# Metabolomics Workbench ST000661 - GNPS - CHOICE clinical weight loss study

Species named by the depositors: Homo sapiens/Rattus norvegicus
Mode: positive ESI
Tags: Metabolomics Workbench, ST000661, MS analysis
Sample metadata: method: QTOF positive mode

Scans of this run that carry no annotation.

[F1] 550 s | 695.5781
strong (>30%): 580.5375
medium (5-30%): 309.2426 327.2508 369.3515
weak (<5%): 254.2546 407.2485 408.2587 579.5440

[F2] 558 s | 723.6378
strong (>30%): 723.6408
medium (5-30%): 59.0640 551.3417 663.4493
weak (<5%): 59.0786 495.2665 607.4018 664.4485 687.5579 688.6268

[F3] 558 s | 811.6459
strong (>30%): 184.0733 811.6541
weak (<5%): 185.0778 317.2077 429.3705 628.5159 752.5251 752.5782

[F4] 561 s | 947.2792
strong (>30%): 947.2849
medium (5-30%): 59.0676

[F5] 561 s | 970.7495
strong (>30%): 970.7582
medium (5-30%): 184.0726 845.5479
weak (<5%): 195.0435 227.1281 423.3500 467.3792 477.3942 483.3798 577.4853 621.2908 714.6047 761.5090 814.6581 905.6206 905.6756 907.5232 910.6152 935.6591 935.6893 953.7363 968.6755

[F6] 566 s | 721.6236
strong (>30%): 721.6233
medium (5-30%): 59.0637
weak (<5%): 184.0757 451.2196 580.5399 719.3134 719.3420 719.4001

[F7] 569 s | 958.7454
strong (>30%): 958.7490
medium (5-30%): 613.4878 647.5046 649.5198 941.7159
weak (<5%): 307.2138 361.2697 547.4861 549.4959 599.5038 623.4909 623.5168 637.4902 659.4554 671.4991 764.5420 898.5110 898.5650 900.7080 923.7120 923.7922 955.6920

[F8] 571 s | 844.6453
strong (>30%): 844.6451
medium (5-30%): 786.5954
weak (<5%): 59.0671 184.0719 472.1035 564.4265 573.4604 603.5494 743.4738 749.4706 767.5157 784.4850 841.9266

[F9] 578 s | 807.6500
strong (>30%): 807.6411
medium (5-30%): 184.0738
weak (<5%): 185.0809 195.0355 527.4105 624.5231 722.4886 744.4716 748.5087 772.6450 789.5496 789.6685 804.9614 805.0095

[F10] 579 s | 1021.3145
strong (>30%): 826.9899 916.7227 1021.3152
medium (5-30%): 571.4690 916.6935
weak (<5%): 59.0612 597.5098 633.1588

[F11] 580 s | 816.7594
strong (>30%): 519.4405 521.4550 545.4551 599.5021 799.6795
medium (5-30%): 517.4234 543.4403 547.4700 571.4714 573.4873 575.5048 601.5184 781.6694
weak (<5%): 261.2210 263.2366 814.1166

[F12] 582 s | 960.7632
strong (>30%): 649.5179 943.7366
medium (5-30%): 339.2865 601.5197 615.5026 647.5075 651.5389 671.4990 673.5251 900.7456 925.7317 925.7782 925.8154 942.8370 943.8088
weak (<5%): 599.5078 601.5421 766.6418 900.5543 921.6772 957.7041 957.7696

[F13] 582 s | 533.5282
strong (>30%): 533.5223
weak (<5%): 125.1413

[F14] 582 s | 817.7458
strong (>30%): 518.4284 519.4396 520.4446 521.4569 522.4599 544.4440 546.4601 572.4751 574.4913 600.5067 602.5195 800.6824
medium (5-30%): 517.4240 543.4389 545.4536 548.4749 571.4758 573.4878 575.5036 576.5059 601.5175 782.6674

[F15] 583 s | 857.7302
strong (>30%): 857.7328
medium (5-30%): 59.0647 195.0362 762.4988 774.5360
weak (<5%): 323.0985 338.3145 441.3163 536.4691 538.4836 560.4670 599.5007 601.5114 601.5411 602.5179 792.5406 792.5743 797.5283 827.6345 827.6660 840.6869 840.7123

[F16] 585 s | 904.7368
strong (>30%): 904.7332
medium (5-30%): 559.4724 631.4946 863.6002
weak (<5%): 81.0687 109.0964 173.1294 184.0786 293.2267 433.2853 583.4744 647.4958 869.5444 887.7003

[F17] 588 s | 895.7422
strong (>30%): 895.7523
medium (5-30%): 597.4860 598.4899 599.5026 600.5065 601.5184 603.5309 878.7300
weak (<5%): 261.2204 263.2371 337.2711 339.2902 548.4796 549.4736 574.4816 595.4670 596.4746 613.4801 615.5032 860.7258 877.7306 892.9273

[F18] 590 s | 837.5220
strong (>30%): 493.4235 495.4405 519.4339 519.4566 521.4574 547.4711 549.4868 575.5061 837.5170
medium (5-30%): 123.1156 239.2389 519.4781 521.4340 521.4801 575.4810 577.5248 777.2079 819.0420
weak (<5%): 177.1628 463.4796 552.5137 577.4993

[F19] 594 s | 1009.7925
strong (>30%): 924.7114 949.7228 1009.7839
medium (5-30%): 649.5136 823.6768 851.7055 951.7275 951.7534
weak (<5%): 59.0669 195.0385 599.5038 623.4665 623.5042 647.5234 851.6829 899.6951 907.6365 923.6922 924.6528 927.7458 931.5802 949.6213

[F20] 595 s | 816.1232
strong (>30%): 427.0071 428.0121 604.0344 621.0377 622.0521 798.0583
medium (5-30%): 184.0745 250.9917 324.9042 603.0449 621.0733 622.0198 798.1135
weak (<5%): 798.0840

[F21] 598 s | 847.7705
strong (>30%): 547.4666 548.4727 549.4798 550.4818 551.4969 552.4996 573.4802 574.4854 575.4946 576.5023 601.5114 602.5132 830.7231
medium (5-30%): 546.4604 572.4745 577.5076 578.5115 600.5052 603.5252 604.5308 812.7144
weak (<5%): 262.2250

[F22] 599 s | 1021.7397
strong (>30%): 195.0346 1021.7335
medium (5-30%): 116.9683 649.5312 700.5632 875.7037
weak (<5%): 168.9868 676.5300 827.7502 876.7088 877.7148

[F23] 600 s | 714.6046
strong (>30%): 369.3515
medium (5-30%): 135.1182 189.1644 367.3363 385.3483
weak (<5%): 161.1311 175.1491 189.1848 203.1769 233.2311 243.2096 247.2421 259.2390 317.1724

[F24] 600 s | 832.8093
strong (>30%): 535.4714 561.4876 573.4879
medium (5-30%): 533.4548 547.4704 550.5547 559.4715 575.5009 587.5019 601.5170 815.7089
weak (<5%): 263.2362 537.4879 549.4836 568.5671 589.5186 797.6957 814.8053

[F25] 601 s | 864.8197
strong (>30%): 577.5173 864.8130
medium (5-30%): 197.0819 262.2526 549.4875 584.5743
weak (<5%): 198.0863 236.2358 264.2701 551.5048 565.4876 575.5042 576.4967 576.5176 584.4735 591.4923 591.5195 603.5270 832.6719 846.8213 861.9377 861.9826

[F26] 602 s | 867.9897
strong (>30%): 578.5225 579.5273 580.5305 597.4883 853.7247
medium (5-30%): 263.2489 265.2570 313.2756 471.3767 541.4699 551.5109 554.5197 566.4836 571.4802 573.4800 575.5272 577.5103 577.5491 586.5711 591.5576 835.7198 850.7341

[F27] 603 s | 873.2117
strong (>30%): 574.4896 575.4957 576.5065 577.5086 598.4905 599.4930 855.7340
medium (5-30%): 261.2196 262.2242 314.2803 337.2734 572.4739 573.4838 578.5181 579.5251 597.4869 600.5057 601.5090 602.5237 603.5262 837.7239 869.9844

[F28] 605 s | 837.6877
strong (>30%): 549.4841 837.6932
medium (5-30%): 521.4531 523.4709 547.4699 575.4979 577.5168 603.5242
weak (<5%): 121.1023 123.1179 211.2084 237.2206 247.2367 285.2388 339.2983 521.4979 555.4532 557.4730 559.4615 575.5411 581.4501 597.4775

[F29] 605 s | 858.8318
strong (>30%): 561.4863 599.5024 841.7260
medium (5-30%): 559.4703 563.5013 573.4865 575.5016 585.4861 587.5004 601.5179
weak (<5%): 261.2213 263.2372 823.7166 856.0333

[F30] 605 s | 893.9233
strong (>30%): 576.5036 577.5153 578.5202 579.5244 580.5285 604.5384 605.5326 605.5518 606.5404 828.6575 876.7257
medium (5-30%): 575.3730 575.5020 576.3970 623.5059 825.6873 828.6841 851.7158 858.7080 858.7456 876.7600 890.9523

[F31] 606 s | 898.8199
strong (>30%): 576.5062 598.4907 599.4944 600.5046 601.5106 602.5207 603.5236 881.7477
medium (5-30%): 339.2886 550.4920 551.4922 574.4864 575.4997 577.5111 597.4872 604.5359 605.5378 624.5031 625.5071 626.5194 627.5219 863.7392

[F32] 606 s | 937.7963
strong (>30%): 901.7247 937.7915
medium (5-30%): 59.0641 852.7090
weak (<5%): 597.4709 601.5204 619.4841 621.4743 623.5060 645.4777 645.5186 851.7233 877.7184 877.7643 919.8344 920.7363

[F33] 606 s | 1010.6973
strong (>30%): 925.7266 952.7346 1010.7056
medium (5-30%): 852.7109 925.7637
weak (<5%): 922.7557 928.7665 952.7852 992.8065

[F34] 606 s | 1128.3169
strong (>30%): 1128.3127
medium (5-30%): 355.0694 429.0910
weak (<5%): 147.0683 207.0346 221.0823 267.0038 281.0495 295.0969 295.1198 341.0224 369.1175 503.1030 503.1292 577.1202 925.6975 1111.2888 1111.3185

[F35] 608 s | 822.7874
strong (>30%): 523.4648 524.4740 525.4773 548.4742 549.4782 551.4927 576.5055 577.5074
medium (5-30%): 521.4548 522.4588 547.4679 550.4901 575.5030 578.5237 579.5258 805.7126
weak (<5%): 239.2372 263.2368 552.5018 604.5381 605.5384 820.1388

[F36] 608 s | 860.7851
strong (>30%): 547.4706 549.4836 573.4845 575.4996 601.5150
medium (5-30%): 237.2209 239.2334 263.2350 313.2743 561.4817 562.4882 563.4915 564.5005 565.5112 600.5038 602.5208 603.5237 604.5421 605.5381 829.7167 842.8207 843.7354

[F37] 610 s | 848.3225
strong (>30%): 548.4764 549.4860 550.4891 573.4867 574.4894 575.4995 576.5057
medium (5-30%): 547.4724 551.4976 552.5067 577.5157 578.5213 601.5197 602.5200 830.7305
weak (<5%): 263.2387 603.5272 604.5396 812.7191 831.7421 845.0616 846.7491

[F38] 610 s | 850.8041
strong (>30%): 550.4827 551.4878 552.4962 553.5038 574.4943 575.4930 576.4987 577.5062 578.5131 579.5210 833.7369
medium (5-30%): 548.4713 549.4749 554.5127 576.5438 603.5186 603.5486 604.5255 605.5333 606.5548 815.6412 848.0706

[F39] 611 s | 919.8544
strong (>30%): 602.5211 605.5389 607.5504 608.5541 663.4227 919.8515
medium (5-30%): 264.2725 265.2720 266.2757 575.5073 579.5427 601.5145 606.5450 613.6085 619.5185 620.5320 641.5287 829.6625 877.7328 890.7300 901.7391 902.7921

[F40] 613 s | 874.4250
strong (>30%): 575.5028 576.5071 599.5034 600.5073 856.7463
medium (5-30%): 573.4870 574.4922 577.5146 578.5225 601.5140 602.5219 857.7501
weak (<5%): 261.2232 263.2375 313.2732 337.2746 603.5296 838.7377 855.7461 872.7685

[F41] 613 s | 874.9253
strong (>30%): 575.4998 576.5064 577.5097 600.5067 601.5104 857.7510
medium (5-30%): 263.2364 573.4866 574.4915 578.5215 579.5250 599.5033 602.5221 603.5255 839.7376 871.9992
weak (<5%): 261.2216 262.2249 264.2407 313.2738 314.2777 856.7448

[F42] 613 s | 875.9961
strong (>30%): 575.4987 576.5057 577.5111 578.5153 600.5078 601.5107 602.5157 858.7548
medium (5-30%): 574.4924 579.5262 580.5298 599.5038 603.5255 604.5298 840.7456
weak (<5%): 261.2219 262.2250 263.2337 264.2403 573.4899 857.7489 873.0085

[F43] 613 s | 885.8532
strong (>30%): 563.5039 564.5067 577.5137 867.8385 868.7507
medium (5-30%): 264.2673 287.2379 288.2433 575.5010 576.5063 578.5194 579.5209 585.4868 586.4889 599.5059 600.5023 601.5112 602.5165 611.5059 612.5122 625.5225 626.5206

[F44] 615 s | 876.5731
strong (>30%): 575.4944 576.5007 577.5251 578.5148 579.5203 580.5221 581.5432 601.5076 602.5080 603.5220 859.7586
medium (5-30%): 263.2248 551.5105 575.5126 579.5557 587.4951 600.5199 604.5171 858.7532 858.7960 869.7352 876.5610

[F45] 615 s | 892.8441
strong (>30%): 892.8458
medium (5-30%): 262.2524 264.2697 577.5169 612.6055
weak (<5%): 323.0969 549.4837 575.3845 575.4991 593.5086 600.5037 603.5409 605.5482 610.4897 610.5848 611.4993 619.5170 624.4955 827.6583 857.7125 874.8417 875.7563

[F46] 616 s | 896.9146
strong (>30%): 551.5031 623.5026
medium (5-30%): 311.2364 313.2734 879.7429
weak (<5%): 239.2368 293.2274 549.4833 575.5038

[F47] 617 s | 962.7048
strong (>30%): 877.7286 904.7430 954.7659 962.6999
weak (<5%): 339.2893 600.5041 624.5033 626.5170 637.5723 671.4965 672.4958 672.5286 672.5515 680.4433 903.7214 927.8102 945.7857 954.8244

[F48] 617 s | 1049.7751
strong (>30%): 195.0365 1049.7753
medium (5-30%): 116.9678 855.7631 891.7488 903.7506 904.7573 989.7198
weak (<5%): 114.9493

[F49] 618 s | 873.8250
strong (>30%): 551.5026 552.5065 576.5059 578.5219 599.5023 600.5063 856.7460
medium (5-30%): 203.1794 269.2268 287.2366 288.2402 313.2738 314.2775 573.4872 574.4896 575.5026 577.5178 601.5189 602.5220 604.5399 838.7377 870.9964

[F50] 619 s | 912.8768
strong (>30%): 615.5337 895.7731 912.8665
medium (5-30%): 564.5035 565.5114 589.5160 590.5264 591.5223 599.5009 601.5153 613.5149 625.5123 627.5345 630.6207 632.6335 648.6260 827.7028 854.7277 894.8619
weak (<5%): 587.5042 603.5318 617.5610

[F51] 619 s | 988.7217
strong (>30%): 903.7453 988.7122
medium (5-30%): 929.6967 930.7557 930.7895
weak (<5%): 830.7210

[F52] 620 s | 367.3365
strong (>30%): 119.0881 135.1184 173.0821 175.1487 195.0393
medium (5-30%): 159.1212 159.1354

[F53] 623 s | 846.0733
strong (>30%): 221.0436 265.2752 589.6022
medium (5-30%): 266.2709 473.3345

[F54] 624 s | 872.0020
strong (>30%): 262.2523 264.2672 575.4978 588.6179 615.6229 853.7299 853.7546
medium (5-30%): 237.2372 263.2664 265.2672 265.2947 266.2733 574.4749 574.4891 575.5208 589.4892 601.5078 614.6044 615.4765 615.5062 869.0233

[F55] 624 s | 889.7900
strong (>30%): 575.4999 577.5147 601.5140 603.5294 889.7829
medium (5-30%): 239.2361 245.2272 247.2411 263.2361 265.2520 313.2732 319.2620 337.2741 339.2886 599.6160 839.7391 857.7504 871.8613 874.7769
weak (<5%): 527.4783 573.4878 633.6293

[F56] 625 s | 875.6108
strong (>30%): 575.5021 576.5060 577.5173 578.5209 601.5179 602.5213
medium (5-30%): 603.5328 604.5351 858.7598
weak (<5%): 263.2365 265.2528 313.2734 339.2888 840.7499 857.7561 873.0000

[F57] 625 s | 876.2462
strong (>30%): 575.5018 576.5056 577.5170 578.5203 601.5174 602.5209
medium (5-30%): 604.5344 858.7598
weak (<5%): 263.2366 265.2520 603.5323 840.7465 873.0040

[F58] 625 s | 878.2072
strong (>30%): 576.5041 577.5098 578.5162 579.5253 580.5261 602.5178 603.5231 604.5277
medium (5-30%): 575.5004 601.5134 605.5424 606.5414 860.7692
weak (<5%): 263.2357 264.2407 265.2500 266.2563 339.2874 340.2910 842.7562 875.0358

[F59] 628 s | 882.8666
strong (>30%): 563.5019 577.5176 589.5174 603.5329 882.8616
medium (5-30%): 264.2665 278.2860 565.5211 575.5024 591.5327 600.6083 612.6107 626.6234
weak (<5%): 251.2332 265.2525 598.6202 604.5251 624.4996 625.5002 626.5141 845.7429 879.9200

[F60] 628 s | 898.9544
strong (>30%): 551.5005 577.5184 599.5021 601.5181 616.6014 625.5192 881.7549
medium (5-30%): 203.1787 287.2343 313.2743 339.2908 573.4857 575.5051 579.5332 603.5361 618.6173 627.5353 634.6107 863.7451
weak (<5%): 263.2377 265.2514 895.9288
